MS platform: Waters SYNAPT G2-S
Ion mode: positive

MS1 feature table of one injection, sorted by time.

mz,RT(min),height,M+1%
595.253,12.67,5.3e2,-
453.179,12.67,4.6e2,-
486.180,12.67,6.9e2,-
452.199,12.67,5.2e2,-
416.148,12.68,6.8e2,-
304.081,12.68,5.5e2,-
533.219,12.68,5.1e2,-
745.351,12.68,4.9e2,-
356.114,12.68,4.6e2,-
613.250,12.68,4.6e2,-
362.365,12.68,8.7e2,-
761.210,12.68,6.7e2,-
564.267,12.68,6.0e2,-
573.228,12.68,5.6e2,-
554.284,12.68,4.8e2,-
544.165,12.69,5.7e2,-
835.229,12.69,5.0e2,76
745.342,12.70,7.1e2,-
686.235,12.70,4.9e2,-
405.163,12.70,4.7e2,-
611.174,12.70,4.4e2,-
834.226,12.70,9.1e2,-
714.298,12.70,9.0e2,-
702.308,12.70,5.2e2,-
228.087,12.70,4.5e2,-
595.258,12.70,4.5e2,-
280.114,12.71,7.9e2,-
503.210,12.71,5.3e2,-
272.092,12.71,4.6e2,-
252.120,12.71,4.4e2,-
462.184,12.71,8.7e2,-
685.198,12.71,8.5e2,-
258.276,12.71,6.1e2,-
290.100,12.71,4.6e2,-
268.296,12.72,5.7e2,-
471.174,12.72,5.6e2,-
604.283,12.72,5.5e2,-
400.139,12.72,8.4e2,-
242.922,12.72,4.9e2,-
297.141,12.72,4.5e2,-
533.231,12.72,5.8e2,-
573.235,12.72,5.8e2,-
363.156,12.72,5.1e2,-
687.192,12.72,5.1e2,-
747.344,12.72,4.8e2,-
236.089,12.72,4.8e2,-
242.282,12.73,6.0e2,-
698.314,12.73,4.5e2,-
674.305,12.74,8.8e2,-
524.226,12.74,4.9e2,-
324.147,12.74,7.4e2,-
431.161,12.75,5.5e2,-
528.747,12.75,4.8e2,-
610.174,12.75,8.0e2,-
270.142,12.75,6.4e2,-
502.194,12.75,5.8e2,-
772.343,12.75,5.6e2,-
286.307,12.75,5.1e2,-
573.229,12.75,4.9e2,-
208.094,12.75,8.3e2,-
303.105,12.75,5.8e2,-
600.288,12.75,5.3e2,-
575.288,12.75,4.6e2,-
449.199,12.75,4.4e2,-
374.137,12.76,5.3e2,-
491.207,12.76,5.0e2,-
643.257,12.76,4.6e2,-
489.201,12.77,6.4e2,-
687.289,12.77,4.4e2,-
714.306,12.77,6.2e2,-
536.159,12.77,5.8e2,-
462.198,12.77,5.6e2,-
246.076,12.77,4.4e2,-
170.976,12.78,8.1e2,-
834.235,12.78,7.4e2,-
557.217,12.78,5.0e2,-
615.200,12.78,4.7e2,-
761.204,12.78,4.6e2,-
518.168,12.78,4.5e2,-
595.255,12.78,4.4e2,-
630.277,12.78,9.1e2,-
356.111,12.78,7.0e2,-
524.215,12.78,5.3e2,53
520.236,12.78,4.7e2,-
285.332,12.82,4.3e2,-
578.250,12.82,5.0e2,-
183.082,12.82,4.4e2,-
745.339,12.83,6.8e2,-
280.093,12.83,6.4e2,-
111.091,12.83,5.8e2,-
586.242,12.83,5.5e2,-
675.308,12.83,5.3e2,-
648.281,12.83,7.6e2,-
341.178,12.83,4.8e2,-
621.287,12.83,4.5e2,-
338.141,12.83,4.4e2,-
480.214,12.83,6.5e2,-
434.193,12.83,5.8e2,-
605.268,12.84,5.5e2,-
241.268,12.84,4.9e2,-
275.101,12.84,4.7e2,-
524.219,12.84,7.4e2,-
324.152,12.84,5.2e2,-
432.176,12.85,7.7e2,34
523.240,12.85,6.0e2,-
374.336,12.85,5.3e2,-
644.261,12.85,4.6e2,-
416.149,12.86,4.9e2,-
611.177,12.86,4.8e2,-
228.087,12.86,4.4e2,-
412.213,12.86,5.8e2,-
338.157,12.86,4.6e2,-
745.344,12.87,7.0e2,-
356.109,12.87,5.9e2,-
594.277,12.87,4.7e2,-
560.234,12.87,6.7e2,-
611.308,12.87,5.2e2,-
434.189,12.88,4.7e2,-
542.209,12.88,4.5e2,-
324.143,12.88,6.9e2,-
604.274,12.89,6.6e2,-
364.137,12.89,5.9e2,-
686.196,12.89,5.3e2,-
242.923,12.89,4.5e2,-
533.240,12.89,7.9e2,-
240.229,12.89,7.7e2,-
785.335,12.89,5.0e2,-
422.193,12.89,4.9e2,-
644.272,12.89,4.8e2,-
730.272,12.89,4.4e2,-
834.230,12.90,7.8e2,-
761.211,12.90,6.0e2,-
329.113,12.90,4.9e2,-
544.164,12.90,4.7e2,-
505.227,12.90,7.2e2,-
480.212,12.90,7.1e2,-
908.243,12.90,5.8e2,-
686.235,12.90,4.7e2,-
631.262,12.90,4.3e2,-
648.291,12.91,7.7e2,-
551.251,12.91,5.6e2,-
435.178,12.91,5.2e2,-
630.276,12.91,5.2e2,-
674.302,12.92,6.8e2,-
400.140,12.92,5.4e2,-
772.343,12.92,7.8e2,-
280.114,12.92,6.6e2,-
397.138,12.92,5.6e2,-
506.203,12.92,5.5e2,-
635.298,12.92,5.1e2,-
432.177,12.92,6.8e2,-
297.140,12.92,5.7e2,-
326.374,12.93,7.5e2,-
981.265,12.94,4.8e2,-
611.180,12.94,4.7e2,-
329.102,12.94,7.8e2,-
560.220,12.94,6.3e2,-
241.269,12.94,4.9e2,-
816.378,12.94,4.7e2,-
491.210,12.94,4.4e2,-
578.250,12.95,5.2e2,-
589.205,12.95,5.5e2,-
363.153,12.95,5.1e2,-
286.307,12.97,6.5e2,-
670.263,12.97,6.0e2,-
634.443,12.97,4.8e2,-
180.100,12.97,6.9e2,-
564.261,12.97,6.7e2,-
649.286,12.97,5.2e2,-
416.156,12.97,4.5e2,-
834.219,12.98,7.1e2,-
206.992,12.98,6.4e2,-
631.271,12.98,5.2e2,-
751.226,12.98,7.5e2,-
272.090,12.98,5.2e2,-
719.327,12.98,4.5e2,-
648.291,12.99,4.7e2,-
557.216,12.99,5.3e2,-
447.131,12.99,6.0e2,-
452.199,12.99,6.0e2,-
329.106,12.99,5.7e2,-
573.225,12.99,4.6e2,-
505.225,13.00,6.4e2,-
702.287,13.00,4.7e2,-
537.261,13.00,6.5e2,-
631.268,13.00,5.9e2,-
604.268,13.00,4.9e2,-
545.219,13.00,4.9e2,-
163.040,13.00,4.7e2,-
418.149,13.00,4.5e2,-
422.188,13.01,8.5e2,-
453.183,13.01,6.0e2,-
378.162,13.01,5.7e2,-
518.169,13.01,5.6e2,-
573.230,13.01,5.6e2,-
309.004,13.01,4.4e2,-
375.093,13.01,8.1e2,-
467.225,13.01,5.5e2,-
476.198,13.01,4.3e2,-
246.076,13.02,4.7e2,-
